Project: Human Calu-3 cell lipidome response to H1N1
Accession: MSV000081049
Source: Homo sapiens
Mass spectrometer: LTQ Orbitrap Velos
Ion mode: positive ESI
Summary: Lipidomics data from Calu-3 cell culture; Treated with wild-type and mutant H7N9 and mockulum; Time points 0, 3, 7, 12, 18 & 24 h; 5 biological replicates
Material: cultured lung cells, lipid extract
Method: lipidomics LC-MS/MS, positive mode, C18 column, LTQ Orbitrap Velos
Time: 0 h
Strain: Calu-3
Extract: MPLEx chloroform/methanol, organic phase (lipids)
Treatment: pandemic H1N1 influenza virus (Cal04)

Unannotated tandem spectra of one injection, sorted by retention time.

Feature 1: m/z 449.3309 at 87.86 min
strong (>30%): 224.9755 266.9819 179.0241 304.9412 137.9986 161.9978
medium (5-30%): 264.9798 109.0999 265.9783 223.9916 265.0038 220.2655 205.9660 185.8547 101.1117 123.1155 234.0716 108.8883 398.4539

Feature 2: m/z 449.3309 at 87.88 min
strong (>30%): 431.3407 391.1038 389.1259
medium (5-30%): 432.2538 405.7126 291.2756 413.3044 309.2015 390.1334 333.1626 364.0419 308.0204 179.0778 295.2629 407.2960 335.2970 419.6991 313.8475 369.3061 393.1824 141.1392 137.1307

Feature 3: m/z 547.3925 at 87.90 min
strong (>30%): 305.1339
medium (5-30%): 193.0098 263.0153 133.0843
weak (<5%): 165.0892 467.2124 292.2302 179.0241 121.0633 547.3845 207.9603 291.0078 95.0846 206.9772

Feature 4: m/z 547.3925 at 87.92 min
strong (>30%): 305.0883 435.2187 530.4592
medium (5-30%): 529.4210 323.0826 487.1369 489.3354 417.0677 488.3333
weak (<5%): 511.3611 311.2260 517.5105 512.3537 441.4893 538.8945 451.3071 193.0645 361.1861

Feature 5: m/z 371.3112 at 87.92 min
strong (>30%): 195.0331 111.0425 129.0528 101.0584
medium (5-30%): 104.9909 116.9664 285.0060 133.0840 147.0629 268.2596 355.0631 285.9029 106.0846 268.9488 266.9956 310.9945 224.9759 109.1000 329.0798
weak (<5%): 207.9665 177.1096 123.0788

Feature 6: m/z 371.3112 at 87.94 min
strong (>30%): 259.1546 355.0768
medium (5-30%): 129.0052 241.1351 147.0100 353.2263 354.2562 311.0315 288.9722
weak (<5%): 329.0807 268.3050 314.0722 362.1515 297.1522 111.0112 313.1878

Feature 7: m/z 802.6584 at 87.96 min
strong (>30%): 184.0236
medium (5-30%): 784.6588 742.7406 546.7029 759.7168
weak (<5%): 793.4569 740.9894 746.5677 785.6566 744.9141 538.5364 455.4628 661.7487 775.2465 556.3373 717.6328 549.3263 779.1663 703.9708 542.3008 635.7395 186.1898

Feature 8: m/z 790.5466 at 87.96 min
strong (>30%): 184.0704
medium (5-30%): 185.0738 133.0842 128.1052 649.5040
weak (<5%): 164.0064 160.0451 230.9463 209.1102 731.4908 146.9786 205.9575 325.2828 103.8639 95.1335 229.9282 451.2455 282.7885 144.0427 643.2275 695.1039 392.2645

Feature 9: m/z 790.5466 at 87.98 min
strong (>30%): 731.4463 772.7141 730.5875 591.4351 773.5946
medium (5-30%): 184.1641 605.5928 747.6709 649.5956 781.8787 651.2426 534.7713 732.2322 579.5338 768.6316 528.4968 351.0778 502.1786 666.7565 519.5529 426.4407 779.3546

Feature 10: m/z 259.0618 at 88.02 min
strong (>30%): 241.1568 242.1055 217.0767 199.0846
medium (5-30%): 159.0556 175.0045 90.0942 182.1254 213.0215 185.0633 156.9632 149.0512 231.2552 201.1324 215.2050 240.1665 123.1167 165.1450 221.0941 172.0244 203.1488 152.1033

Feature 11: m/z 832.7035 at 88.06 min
strong (>30%): 184.0155
medium (5-30%): 815.7543 814.5741 772.4983 185.0814 594.5893 355.0150
weak (<5%): 774.4216 577.1981 800.4784 345.1531 186.0655 573.6625 595.4794 805.1660 773.2026 547.5598 758.4535 535.4730 691.9661 587.6677 816.7344

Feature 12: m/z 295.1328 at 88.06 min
strong (>30%): 179.0241 137.9986 207.0965 277.2019 109.0998 123.0785 123.1149 116.9668 161.9980 95.0844 225.0377 224.9766 222.9744 149.1302 250.9975
medium (5-30%): 178.9702 207.9610 235.0520 277.1314 193.0295 237.0549 121.0991

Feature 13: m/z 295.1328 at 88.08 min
strong (>30%): 277.1912 235.1230 237.0467
medium (5-30%): 179.0366 249.1703 278.1382 253.1072 267.2390 206.9935 109.0866 209.2611 259.2009 222.1223 238.0627
weak (<5%): 260.2249 139.1428 252.1677 231.1993 239.1380 263.2522 193.0994 181.0546

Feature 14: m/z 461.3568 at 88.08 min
strong (>30%): 222.9734 149.0213
medium (5-30%): 223.9752 224.9759 137.9987 179.0246 95.0843 109.0999 161.9980 205.9673
weak (<5%): 107.0842 149.1314 459.1837 123.1149 403.2206 121.0994 135.0789 255.1161 123.0788 174.1625 437.5363 379.3382

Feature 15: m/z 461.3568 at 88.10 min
strong (>30%): 443.3736 403.3063 444.2057 401.2378 289.1592 452.4174
medium (5-30%): 303.1295 307.1792 321.2417 416.9944 419.2561 155.1921 425.3155 400.4610 373.2655 375.9333 397.9420 401.9528 379.3324 235.1737 365.2332 377.0647

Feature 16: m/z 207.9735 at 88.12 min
strong (>30%): 190.0933 167.0482
medium (5-30%): 151.1310 191.0289 148.0785 150.0855 145.1349 157.9494 165.0443 146.1453 152.0870 123.8634

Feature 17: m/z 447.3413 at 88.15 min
strong (>30%): 149.0214
medium (5-30%): 222.9742 205.9602 264.9832
weak (<5%): 266.0037 302.9358 215.0472 331.0365 165.9366 258.1689 298.2043

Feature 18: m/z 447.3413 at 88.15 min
strong (>30%): 289.0565 141.0196 307.1920
medium (5-30%): 429.2815 389.0685 99.1324 430.2655 387.0449
weak (<5%): 403.2837 404.1125 149.0651 401.2252 333.3748 431.0743 390.1480 388.0527 405.4390

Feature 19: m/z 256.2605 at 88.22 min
strong (>30%): 238.2043 239.1877 196.1071 220.2573 197.1194
medium (5-30%): 210.1617 198.2018 156.1388 214.0406 193.1691 227.0388 186.1474 158.1156 125.1012 144.0834 212.1263 173.1702 200.1434 178.0638 152.9648 211.2046 172.0347

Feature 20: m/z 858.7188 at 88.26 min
strong (>30%): 184.0091
medium (5-30%): 841.5546
weak (<5%): 840.7092 800.8334 184.9897 601.5341 798.7819 594.5909

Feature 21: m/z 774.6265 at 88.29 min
strong (>30%): 184.0755
medium (5-30%): 731.5731 756.5398 714.4095 712.6362 546.4089
weak (<5%): 691.7776 660.4325 732.5739 658.6044 390.0933 518.4408 677.2693 716.3716 730.5542 738.4579 737.2429 510.4402 651.5844 681.2677 508.5061 472.8281

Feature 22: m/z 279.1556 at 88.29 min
strong (>30%): 149.0211 219.0366 95.0844 218.9052
medium (5-30%): 109.0997 201.0431 206.9717 121.0996 222.9740 207.9727 236.9986 261.1634 261.2145 107.0843 205.9718 224.9782 243.2059 261.1334 237.0468 135.1157 137.1304 223.9736

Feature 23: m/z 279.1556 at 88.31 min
strong (>30%): 205.0457 261.1917 219.1026
medium (5-30%): 243.1771 236.9784 149.0597 233.0273 221.1331 137.1364 179.2036 177.1488 251.2712 135.1209 197.2524 207.0912 276.9416 185.1423 152.1676 167.1743 233.9957 215.1072
weak (<5%): 139.0163

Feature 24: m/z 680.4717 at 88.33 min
strong (>30%): 663.4355 662.5940 624.5084 622.2255
medium (5-30%): 623.6732 620.3495 595.1359 645.1906 638.7546 671.1389 492.4641 636.2294 604.5984 606.5165 511.4642 380.2251 429.4469 489.3790 577.8121 661.9058 618.4539 311.1547

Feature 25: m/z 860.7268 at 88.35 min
strong (>30%): 184.0005 802.1040
medium (5-30%): 842.7159 843.6790 185.0534 803.0441 841.9733 839.7487 775.7660 801.3156 561.6747 800.4601 576.2374 482.5488 817.6613 186.0011 702.1395 769.7550 686.4938 826.0316 777.8600 534.4585

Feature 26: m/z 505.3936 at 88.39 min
strong (>30%): 487.4409 488.3513
medium (5-30%): 447.2122 445.2396 446.2021 496.7685 497.4155 469.3728 347.2515 461.0560 357.0782 463.0686 463.9720 393.1972 475.2240
weak (<5%): 300.1390 449.4572 179.1381 403.4465 279.9861 373.2301 489.0532

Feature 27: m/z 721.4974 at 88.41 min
strong (>30%): 184.0572 661.4596 703.6476
medium (5-30%): 702.8298 662.9733 704.6862 660.7782 580.7839 635.7175 623.6420 185.1593 595.3623 685.4669 686.4811 571.6380 633.3673 636.4391 594.4387 712.5342 397.2835 627.4082 645.3324

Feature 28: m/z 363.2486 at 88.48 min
strong (>30%): 242.9411 305.0370 266.9981 149.0213 262.9906 220.9445
medium (5-30%): 222.9728 251.0429 302.9735 264.9956 224.9750 307.1058 181.0201 133.0844 345.2125 320.9597 207.9649 223.9734 109.0993 303.1336 139.9946 346.0406

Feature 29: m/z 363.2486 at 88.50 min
strong (>30%): 247.0365 302.9652 345.2061 99.0982 305.1480
medium (5-30%): 148.9705 346.2492 265.1795 317.1487 304.0320 321.2115 195.1480 318.2149 307.1616 331.2415
weak (<5%): 277.9922 319.1063 286.8961 209.1341 327.6958 283.2118 257.1981

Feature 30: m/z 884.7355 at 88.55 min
strong (>30%): 184.0016
medium (5-30%): 867.4377 824.4965 799.7355 797.6151 826.9120 875.3821 866.5524
weak (<5%): 629.6001 825.8817 578.3811 628.4723 822.6464 602.4279 848.3259 852.9497 815.9027 616.5134 504.3770 716.3066 600.5146 701.6471
